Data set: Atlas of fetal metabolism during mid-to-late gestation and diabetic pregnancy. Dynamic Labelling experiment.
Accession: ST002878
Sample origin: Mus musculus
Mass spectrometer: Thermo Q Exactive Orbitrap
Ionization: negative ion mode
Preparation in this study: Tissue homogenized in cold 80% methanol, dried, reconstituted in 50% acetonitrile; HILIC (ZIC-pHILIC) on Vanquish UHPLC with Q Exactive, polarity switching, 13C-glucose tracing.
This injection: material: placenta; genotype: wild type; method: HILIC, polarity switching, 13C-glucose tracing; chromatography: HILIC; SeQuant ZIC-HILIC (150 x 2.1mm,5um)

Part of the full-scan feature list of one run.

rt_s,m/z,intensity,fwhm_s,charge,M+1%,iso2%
395,127.0136,1.8e4,16,-,-,-
395,299.2585,1.7e4,34,-,-,-
399,275.0532,2.2e5,23,-,-,-
399,214.9945,1.6e5,10,-,-,-
399,224.0120,1.0e5,13,-,-,-
399,277.0503,7.8e4,20,-,-,-
399,391.0166,5.2e4,16,-,-,-
399,316.8787,4.4e4,16,-,-,-
399,250.9468,2.0e4,19,-,-,-
402,206.0458,9.3e4,13,-,-,-
402,173.9563,4.4e4,16,-,-,-
402,328.9243,3.6e4,19,-,-,-
402,253.0858,2.5e4,17,-,-,-
405,215.0461,7.1e4,13,-,-,-
405,272.8827,4.2e4,13,-,-,-
405,377.1393,3.7e4,32,-,-,-
408,194.9048,2.4e5,23,-,-,-
408,250.0925,2.3e5,13,-,-,-
408,292.0157,1.6e5,13,-,-,-
408,158.0420,1.1e5,17,-,-,-
408,185.0114,9.5e4,17,-,-,-
408,132.0560,8.5e4,17,-,-,-
408,320.0912,8.1e4,13,-,-,-
408,303.0544,5.8e4,13,-,-,-
408,176.0085,5.6e4,13,-,-,-
408,343.0498,4.7e4,20,-,-,-
408,236.0767,4.0e4,20,-,-,-
408,397.1142,3.4e4,13,-,-,-
412,292.0669,2.2e5,17,-,-,-
412,310.0773,2.2e5,13,-,-,-
412,329.1379,2.1e5,13,-,-,-
412,286.1233,2.1e5,13,-,-,-
412,189.0870,2.0e5,16,-,-,-
412,281.0724,1.9e5,13,-,-,-
412,307.0938,1.8e5,17,-,-,-
412,403.5545,1.5e5,13,2,38,-
412,274.1766,1.5e5,16,-,-,-
412,427.1249,1.5e5,16,1,28,-
412,200.0529,1.4e5,16,-,-,-
412,191.0663,1.3e5,20,-,-,-
